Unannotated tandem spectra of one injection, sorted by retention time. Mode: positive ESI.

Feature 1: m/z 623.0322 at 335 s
125.9645 5%; 269.9220 5%; 289.9306 8%; 331.9437 13%; 351.9512 10%;
353.9473 5%; 393.9633 26%; 413.9711 15%; 415.9670 15%; 455.9834 21%;
457.9774 8%; 475.9884 23%; 477.9852 41%; 478.9825 5%; 540.0043 100%;
541.0065 9%; 558.0153 31%; 623.0320 89%

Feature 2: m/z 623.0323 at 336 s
125.9640 5%; 269.9254 5%; 289.9306 7%; 290.9147 5%; 331.9433 14%;
351.9506 9%; 353.9465 5%; 393.9634 23%; 413.9706 14%; 415.9673 14%;
455.9831 19%; 457.9802 6%; 475.9892 23%; 477.9848 40%; 540.0034 100%;
541.0057 10%; 558.0143 36%; 623.0323 94%

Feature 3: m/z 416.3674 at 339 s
88.0438 5%; 132.0755 78%; 133.0777 8%; 150.0871 6%; 283.2518 9%;
311.2831 100%; 312.2865 30%; 416.3655 25%

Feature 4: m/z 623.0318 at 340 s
289.9307 7%; 291.9263 5%; 331.9435 10%; 333.9402 4%; 351.9505 7%;
373.9570 5%; 393.9637 23%; 395.9578 5%; 413.9707 13%; 415.9656 14%;
455.9819 18%; 457.9789 6%; 475.9897 22%; 477.9851 39%; 540.0040 100%;
541.0055 9%; 558.0136 32%; 623.0313 83%

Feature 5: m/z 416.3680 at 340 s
70.0300 7%; 88.0451 5%; 114.0601 7%; 132.0752 84%; 133.0776 9%;
150.0845 7%; 251.0313 9%; 311.2837 100%; 312.2846 31%; 313.2899 5%;
416.3658 26%

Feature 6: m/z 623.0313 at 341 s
269.9231 5%; 289.9315 7%; 290.9149 5%; 331.9425 12%; 351.9506 9%;
353.9471 5%; 373.9555 5%; 393.9634 24%; 413.9709 17%; 415.9671 15%;
455.9842 21%; 457.9803 7%; 475.9913 25%; 477.9857 44%; 540.0043 100%;
541.0053 11%; 558.0159 32%; 623.0323 82%

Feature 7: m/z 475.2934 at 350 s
251.0310 100%; 252.0352 17%; 269.0427 5%; 307.0986 88%; 308.1004 24%;
363.1631 68%; 364.1663 21%; 419.2317 5%

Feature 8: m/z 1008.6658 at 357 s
199.1635 14%; 227.1586 30%; 324.2061 23%; 328.1778 17%; 342.2166 23%;
437.2955 21%; 441.2647 47%; 455.3019 31%; 459.2756 14%; 550.3804 17%;
554.3531 20%; 568.3945 33%; 667.4616 22%; 683.4205 16%; 685.4500 100%;
686.4543 44%; 990.6553 16%; 1008.6660 86%

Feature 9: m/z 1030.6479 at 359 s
1030.6503 100%

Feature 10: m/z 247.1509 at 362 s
98.0277 8%; 103.0205 6%; 107.0327 7%; 120.0531 29%; 124.0597 100%;
125.0639 5%; 148.0625 36%; 149.0612 6%; 154.0497 24%; 165.0936 8%

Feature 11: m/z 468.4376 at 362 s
102.0610 8%; 123.0891 6%; 229.1372 6%; 311.2839 52%; 312.2900 17%;
328.3134 5%; 368.3436 100%; 369.3473 29%; 370.3475 7%; 468.4348 24%

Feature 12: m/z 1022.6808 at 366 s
227.1589 19%; 328.1763 16%; 338.2217 20%; 342.1913 15%; 441.2657 40%;
451.3115 20%; 469.3238 19%; 554.3539 16%; 564.3964 13%; 582.4073 33%;
583.4125 13%; 681.4786 14%; 685.4500 99%; 686.4532 34%; 697.4394 12%;
909.6023 14%; 1004.6718 16%; 1022.6812 100%

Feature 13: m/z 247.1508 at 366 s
83.0265 7%; 98.0293 5%; 107.0298 8%; 120.0529 15%; 124.0596 100%;
125.0614 9%; 148.0618 38%; 154.0519 11%; 165.0928 5%; 245.1143 4%

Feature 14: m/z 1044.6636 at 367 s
800.4707 1%; 1044.6631 100%

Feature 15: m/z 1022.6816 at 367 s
86.0636 18%; 227.1579 38%; 229.1012 16%; 328.1769 26%; 338.2240 27%;
342.1932 17%; 356.2330 20%; 441.2661 52%; 451.3129 28%; 469.3237 34%;
554.3538 19%; 564.3978 16%; 582.4113 34%; 681.4800 15%; 685.4504 100%;
686.4521 36%; 909.5919 17%; 1022.6833 80%

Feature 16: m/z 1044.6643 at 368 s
707.4255 1%; 800.4879 1%; 1044.6643 100%

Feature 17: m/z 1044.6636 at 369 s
707.4355 1%; 800.4865 1%; 1044.6631 100%

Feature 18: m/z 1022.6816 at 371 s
227.1586 36%; 328.1766 30%; 338.2227 24%; 342.1939 14%; 356.2332 22%;
441.2647 56%; 451.3117 32%; 469.3254 31%; 554.3563 21%; 564.3993 14%;
582.4099 38%; 583.4164 16%; 681.4849 15%; 685.4503 100%; 686.4559 48%;
697.4413 14%; 909.5975 17%; 1022.6799 89%

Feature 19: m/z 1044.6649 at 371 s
707.4304 1%; 1044.6631 100%

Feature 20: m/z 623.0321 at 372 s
269.9223 5%; 287.9341 5%; 289.9310 8%; 331.9433 13%; 351.9510 10%;
393.9638 23%; 395.9609 5%; 413.9715 15%; 415.9659 15%; 455.9839 22%;
457.9790 6%; 475.9887 26%; 477.9850 39%; 478.9833 5%; 540.0041 100%;
541.0052 9%; 558.0157 31%; 623.0314 88%

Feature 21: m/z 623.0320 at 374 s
125.9646 5%; 269.9227 5%; 289.9294 7%; 290.9160 5%; 329.9483 5%;
331.9439 12%; 351.9506 8%; 393.9635 26%; 413.9696 15%; 415.9671 15%;
455.9823 19%; 457.9791 7%; 475.9901 24%; 477.9848 44%; 540.0034 100%;
541.0076 9%; 558.0150 35%; 623.0314 82%

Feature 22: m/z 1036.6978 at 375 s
227.1586 22%; 328.1759 17%; 342.1944 12%; 352.2398 21%; 370.2506 15%;
441.2655 42%; 465.3278 18%; 483.3378 26%; 554.3546 17%; 578.4156 13%;
596.4258 27%; 685.4510 100%; 686.4537 41%; 695.4959 16%; 711.4583 11%;
923.6124 13%; 1018.6886 13%; 1036.6970 89%

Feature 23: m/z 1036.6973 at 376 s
86.0635 12%; 227.1581 28%; 229.1015 12%; 328.1771 22%; 342.1930 15%;
352.2390 26%; 370.2518 17%; 441.2653 49%; 465.3288 21%; 483.3392 32%;
554.3533 18%; 578.4164 14%; 596.4266 28%; 685.4506 100%; 686.4529 38%;
695.4964 13%; 923.6107 14%; 1036.6956 83%

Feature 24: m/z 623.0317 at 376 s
289.9298 6%; 290.9135 5%; 291.9259 5%; 331.9418 10%; 333.9410 4%;
351.9504 8%; 353.9474 4%; 393.9638 21%; 413.9712 13%; 415.9655 13%;
455.9828 19%; 457.9793 5%; 475.9886 18%; 477.9854 35%; 540.0039 100%;
541.0042 9%; 558.0146 33%; 623.0319 88%

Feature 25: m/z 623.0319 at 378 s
289.9304 7%; 331.9430 12%; 351.9510 8%; 393.9638 22%; 413.9717 14%;
415.9684 15%; 455.9819 21%; 457.9782 7%; 475.9896 21%; 477.9846 37%;
540.0040 100%; 541.0087 9%; 558.0151 31%; 623.0314 86%

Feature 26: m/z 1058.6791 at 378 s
1058.6792 100%

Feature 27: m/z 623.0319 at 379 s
287.9349 6%; 289.9310 7%; 329.9470 5%; 331.9449 12%; 333.9377 4%;
351.9503 9%; 393.9641 26%; 413.9702 16%; 415.9662 15%; 455.9821 21%;
457.9781 7%; 475.9881 24%; 477.9866 43%; 478.9805 4%; 540.0044 100%;
541.0065 11%; 558.0156 32%; 623.0320 87%

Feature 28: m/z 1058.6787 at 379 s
707.4345 1%; 814.4924 1%; 1058.6790 100%

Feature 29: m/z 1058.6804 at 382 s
739.4448 3%; 1058.6798 100%

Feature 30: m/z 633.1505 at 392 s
223.0457 4%; 224.0452 3%; 225.0315 3%; 284.9917 2%; 285.9957 3%;
286.9926 3%; 299.0485 2%; 300.0518 4%; 301.0501 3%; 355.0659 4%;
356.0573 4%; 357.0572 9%; 359.0178 2%; 360.0269 2%; 361.0196 2%;
373.0926 3%; 492.4881 2%; 633.1497 100%

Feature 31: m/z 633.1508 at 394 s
223.0470 6%; 224.0461 3%; 225.0235 4%; 227.0193 2%; 284.9964 4%;
285.9966 2%; 286.9961 3%; 299.0522 4%; 300.0518 3%; 301.0468 4%;
355.0612 5%; 356.0609 5%; 357.0595 10%; 358.0546 3%; 361.0189 3%;
371.0923 2%; 431.0737 2%; 633.1492 100%

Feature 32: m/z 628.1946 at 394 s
73.0115 15%; 149.0198 13%; 223.0465 65%; 224.0457 13%; 225.0283 20%;
266.9855 14%; 281.0384 18%; 284.9966 52%; 285.9995 16%; 299.0487 51%;
300.0486 19%; 301.0493 16%; 341.0067 11%; 355.0608 100%; 356.0614 40%;
357.0565 21%; 359.0183 29%; 371.0931 15%

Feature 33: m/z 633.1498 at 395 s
223.0462 8%; 224.0474 3%; 225.0258 4%; 268.9802 2%; 284.9984 4%;
286.0007 3%; 286.9956 4%; 299.0533 7%; 300.0498 5%; 301.0479 8%;
355.0624 7%; 356.0615 8%; 357.0587 10%; 358.0542 3%; 359.0207 3%;
361.0143 2%; 373.0957 2%; 633.1501 100%

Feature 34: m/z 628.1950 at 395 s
73.0118 21%; 223.0463 60%; 224.0454 10%; 225.0253 21%; 266.9832 15%;
281.0382 28%; 284.9970 45%; 285.9955 15%; 286.9942 12%; 299.0484 56%;
300.0503 17%; 355.0598 100%; 356.0615 39%; 357.0563 17%; 359.0187 37%;
360.0184 9%; 371.0905 15%; 429.0849 12%

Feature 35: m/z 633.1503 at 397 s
167.0323 7%; 194.9861 8%; 225.0390 6%; 284.9933 6%; 285.9963 6%;
287.0031 6%; 299.0464 5%; 355.0573 7%; 356.0591 11%; 357.0615 14%;
358.0638 6%; 360.0174 5%; 633.1492 100%

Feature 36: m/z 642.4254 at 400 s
89.0257 5%; 120.9861 5%; 255.2218 9%; 283.2500 28%; 311.2815 6%;
640.5922 8%; 642.4254 100%

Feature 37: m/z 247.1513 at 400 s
98.0300 5%; 103.0237 5%; 107.0304 7%; 120.0536 10%; 124.0597 100%;
148.0625 40%; 154.0510 12%

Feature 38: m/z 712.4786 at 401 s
95.0545 5%; 194.9833 100%; 266.2710 4%; 342.2906 17%; 508.4707 5%;
523.4714 32%; 524.4719 6%; 526.4806 53%; 527.4850 28%; 528.4872 8%;
537.4864 10%

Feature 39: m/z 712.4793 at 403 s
109.0717 4%; 194.9832 100%; 342.2893 10%; 523.4700 38%; 524.4703 5%;
526.4791 31%; 527.4861 12%; 537.4894 10%; 538.4924 4%; 545.4516 5%

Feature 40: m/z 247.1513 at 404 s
83.0258 5%; 98.0295 4%; 107.0309 11%; 120.0521 14%; 124.0592 100%;
125.0634 8%; 148.0613 21%; 154.0482 12%; 165.0896 8%

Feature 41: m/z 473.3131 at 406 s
154.9943 5%; 229.1377 4%; 249.0530 26%; 250.0562 8%; 251.0326 7%;
305.1186 71%; 306.1252 7%; 307.0968 13%; 308.0980 5%; 361.1830 100%;
362.1885 21%; 363.1589 6%; 417.2561 16%; 418.2568 11%; 470.3113 11%;
471.3235 13%; 473.3126 6%

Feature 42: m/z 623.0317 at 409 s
269.9224 4%; 289.9299 8%; 331.9427 12%; 333.9393 4%; 351.9507 7%;
353.9470 5%; 373.9550 5%; 393.9634 24%; 413.9706 12%; 415.9655 12%;
455.9831 19%; 457.9786 6%; 475.9908 22%; 477.9851 38%; 540.0035 100%;
541.0067 10%; 558.0155 31%; 623.0314 91%

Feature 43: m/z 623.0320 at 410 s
269.9239 5%; 287.9361 5%; 289.9313 7%; 290.9155 4%; 331.9434 13%;
351.9505 9%; 373.9559 5%; 393.9640 26%; 413.9702 13%; 415.9663 13%;
455.9815 21%; 457.9800 7%; 475.9898 23%; 477.9853 40%; 540.0045 100%;
541.0050 10%; 558.0153 30%; 623.0317 84%

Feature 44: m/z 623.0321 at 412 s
269.9237 5%; 289.9313 9%; 290.9144 4%; 331.9431 13%; 333.9407 5%;
351.9513 9%; 353.9471 5%; 393.9635 22%; 413.9713 16%; 415.9659 13%;
455.9826 21%; 457.9787 7%; 475.9897 24%; 477.9857 38%; 540.0046 100%;
541.0062 9%; 558.0155 32%; 623.0320 86%

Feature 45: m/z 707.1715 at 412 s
194.9841 14%; 223.0472 3%; 225.0327 4%; 284.9984 4%; 299.0505 4%;
301.0540 4%; 355.0588 8%; 356.0620 7%; 357.0596 14%; 358.0613 5%;
361.0202 5%; 431.0862 3%; 510.4605 4%; 523.4671 5%; 526.4802 4%;
537.4835 21%; 538.4895 4%; 707.1716 100%

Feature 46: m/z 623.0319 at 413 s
269.9226 5%; 289.9305 7%; 290.9151 5%; 331.9444 13%; 351.9514 10%;
353.9487 5%; 373.9569 6%; 393.9639 25%; 413.9712 15%; 415.9659 13%;
455.9822 19%; 457.9793 6%; 475.9904 21%; 477.9855 37%; 540.0040 100%;
541.0046 10%; 558.0150 35%; 623.0316 85%

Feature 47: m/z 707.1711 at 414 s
194.9825 11%; 223.0462 7%; 225.0433 4%; 284.9981 4%; 286.9932 3%;
299.0512 5%; 300.0514 5%; 301.0469 5%; 355.0619 9%; 356.0616 6%;
357.0598 12%; 359.0192 6%; 360.0216 4%; 361.0177 6%; 526.4835 3%;
537.4871 9%; 538.4907 2%; 707.1708 100%

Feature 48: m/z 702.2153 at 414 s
167.0317 11%; 194.9830 42%; 223.0460 44%; 225.0258 20%; 281.0377 15%;
284.9975 31%; 299.0500 41%; 300.0508 15%; 341.0063 16%; 355.0608 100%;
356.0613 44%; 357.0576 23%; 359.0199 50%; 361.0179 11%; 371.0941 27%;
372.0936 13%; 429.0829 18%; 430.0856 11%

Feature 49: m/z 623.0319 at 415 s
269.9231 5%; 289.9301 8%; 290.9145 6%; 331.9437 14%; 351.9516 9%;
353.9452 6%; 393.9631 22%; 395.9597 6%; 413.9705 16%; 415.9675 13%;
455.9829 20%; 457.9808 6%; 475.9903 20%; 477.9863 38%; 540.0039 100%;
541.0081 9%; 558.0145 32%; 623.0319 78%

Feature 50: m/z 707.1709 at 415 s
194.9826 11%; 223.0466 5%; 224.0469 2%; 225.0245 2%; 284.9947 3%;
299.0481 6%; 300.0490 3%; 301.0501 5%; 355.0603 6%; 356.0594 4%;
357.0595 8%; 358.0591 4%; 360.0231 2%; 361.0158 4%; 431.0781 3%;
526.4795 2%; 537.4827 10%; 707.1707 100%

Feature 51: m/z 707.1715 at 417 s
95.0532 4%; 194.9836 19%; 223.0457 10%; 299.0544 6%; 300.0490 6%;
355.0606 8%; 356.0631 7%; 357.0609 11%; 358.0596 5%; 360.0195 5%;
361.0195 7%; 510.4562 4%; 511.4652 4%; 523.4653 6%; 526.4802 10%;
537.4844 34%; 538.4904 5%; 707.1697 100%

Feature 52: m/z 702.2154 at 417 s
194.9828 100%; 223.0465 20%; 225.0241 16%; 266.9821 10%; 281.0338 12%;
284.9985 23%; 297.0743 6%; 299.0498 25%; 300.0492 10%; 301.0484 9%;
355.0619 44%; 356.0621 19%; 357.0568 11%; 359.0199 25%; 360.0152 10%;
371.0929 13%; 429.0796 14%; 509.4563 21%

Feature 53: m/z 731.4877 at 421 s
194.9831 100%; 537.4866 15%; 538.4872 7%; 548.4612 5%; 687.4439 7%;
731.4855 12%

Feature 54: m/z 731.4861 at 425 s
194.9829 100%; 195.9894 4%; 537.4851 17%; 538.4886 5%; 687.4521 4%;
731.4813 15%

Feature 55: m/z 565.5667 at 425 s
281.2842 19%; 282.2662 100%; 283.2704 27%; 299.2929 28%; 300.2956 5%;
309.3131 15%; 310.2996 80%; 311.3005 23%; 327.3248 31%; 328.3314 8%;
565.5682 9%

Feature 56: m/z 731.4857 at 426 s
176.9698 6%; 194.9824 100%; 537.4869 17%; 538.4893 9%; 687.4359 6%;
731.4863 17%

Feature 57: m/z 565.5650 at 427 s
281.2823 15%; 282.2668 100%; 283.2709 16%; 284.2750 7%; 299.2934 30%;
300.3003 11%; 309.3158 26%; 310.2993 90%; 311.3016 23%; 312.3150 9%;
327.3259 35%; 328.3279 9%; 565.5608 6%

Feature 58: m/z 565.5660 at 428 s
281.2811 16%; 282.2668 97%; 283.2697 22%; 284.2772 9%; 299.2956 19%;
300.2913 7%; 309.3143 22%; 310.3001 100%; 311.3011 23%; 327.3265 24%;
328.3300 6%; 565.5651 7%

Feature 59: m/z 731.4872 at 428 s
194.9831 100%; 537.4855 18%; 538.4935 5%; 548.4624 5%; 559.4674 4%;
687.4413 10%; 731.4848 12%

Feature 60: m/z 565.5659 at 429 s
281.2812 12%; 282.2662 100%; 283.2692 16%; 284.2794 5%; 299.2935 17%;
309.3136 15%; 310.2993 99%; 311.3011 24%; 312.3085 5%; 327.3276 16%;
328.3290 5%; 565.5677 8%

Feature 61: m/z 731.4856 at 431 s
194.9828 100%; 537.4864 17%; 538.4935 7%; 559.4685 6%; 687.4434 9%;
731.4813 15%

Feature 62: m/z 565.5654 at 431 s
281.2823 16%; 282.2666 100%; 283.2697 25%; 299.2939 20%; 300.2977 6%;
309.3142 20%; 310.2998 96%; 311.3033 22%; 327.3272 15%; 328.3300 9%;
565.5659 7%

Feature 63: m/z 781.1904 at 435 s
223.0456 9%; 224.0464 4%; 225.0259 5%; 284.9979 6%; 299.0494 10%;
300.0527 5%; 301.0460 5%; 355.0598 21%; 356.0616 15%; 357.0582 16%;
359.0236 7%; 360.0192 5%; 361.0154 6%; 371.0917 6%; 372.0924 4%;
373.0905 4%; 431.0816 5%; 781.1907 100%

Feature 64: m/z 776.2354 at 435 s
167.0332 10%; 223.0464 34%; 225.0265 16%; 281.0374 16%; 284.9961 26%;
299.0502 57%; 300.0503 16%; 341.0073 10%; 355.0607 100%; 356.0609 40%;
357.0585 23%; 359.0197 39%; 360.0206 13%; 361.0206 10%; 371.0934 27%;
372.0917 13%; 429.0813 22%; 430.0815 10%

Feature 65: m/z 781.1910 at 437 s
223.0468 8%; 224.0481 5%; 225.0259 5%; 284.9967 7%; 299.0508 9%;
300.0515 7%; 301.0490 5%; 355.0609 25%; 356.0586 16%; 357.0603 16%;
358.0606 7%; 359.0207 10%; 360.0238 5%; 361.0170 9%; 371.0965 6%;
373.0892 6%; 431.0810 6%; 781.1917 100%

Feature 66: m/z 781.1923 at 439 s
122.0690 6%; 194.9834 6%; 223.0481 9%; 285.9978 9%; 286.9944 12%;
299.0507 12%; 301.0465 6%; 355.0616 19%; 356.0620 18%; 357.0553 17%;
359.0181 11%; 360.0273 10%; 371.0904 7%; 430.0829 7%; 495.2619 6%;
523.4753 12%; 551.3177 7%; 781.1901 100%

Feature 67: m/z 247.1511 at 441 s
83.0267 4%; 107.0307 11%; 120.0521 9%; 124.0595 100%; 125.0617 8%;
148.0633 32%; 154.0504 5%; 165.0918 7%; 189.0922 4%

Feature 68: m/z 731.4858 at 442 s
194.9827 100%; 195.9883 5%; 537.4855 20%; 538.4894 9%; 559.4684 4%;
687.4456 9%; 731.4847 10%

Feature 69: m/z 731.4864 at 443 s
194.9829 100%; 195.9876 5%; 537.4861 18%; 538.4865 6%; 687.4473 11%;
731.4825 9%

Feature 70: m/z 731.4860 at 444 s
194.9828 100%; 537.4839 15%; 538.4838 4%; 687.4421 8%; 731.4866 14%

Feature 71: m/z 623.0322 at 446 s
125.9644 5%; 269.9223 5%; 289.9314 10%; 329.9483 5%; 331.9431 13%;
351.9518 8%; 353.9464 5%; 393.9626 22%; 413.9709 14%; 415.9667 13%;
455.9832 20%; 457.9778 8%; 475.9896 26%; 477.9851 36%; 540.0043 100%;
541.0056 9%; 558.0168 30%; 623.0314 74%

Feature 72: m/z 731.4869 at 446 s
194.9830 100%; 537.4860 22%; 538.4899 7%; 559.4690 5%; 687.4451 12%;
731.4833 15%

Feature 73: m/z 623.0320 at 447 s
269.9238 5%; 289.9308 7%; 290.9134 6%; 331.9438 13%; 351.9511 10%;
353.9465 5%; 373.9555 6%; 393.9643 23%; 413.9711 17%; 415.9669 13%;
455.9827 20%; 457.9775 7%; 475.9908 23%; 477.9854 36%; 540.0040 100%;
541.0078 7%; 558.0140 31%; 623.0319 80%

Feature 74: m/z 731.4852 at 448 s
194.9838 100%; 195.9864 7%; 537.4861 21%; 538.4903 11%; 731.4839 14%

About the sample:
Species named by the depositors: Skin microbe isolates
Mass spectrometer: impact HD
Study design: Bacterial and fungal isolates from healthy human skin were grown in TSB and their culture extracts profiled by LC-MS/MS. The dataset is a metabolomic resource of individual isolates, with internal QC runs and no designed comparison groups.
Extract: SPE HLB, 100% MeOH elution
Medium: TSB
Material: culture extract of skin isolate
Setting: human skin isolate
Study: Human Skin Microbiome Isolates
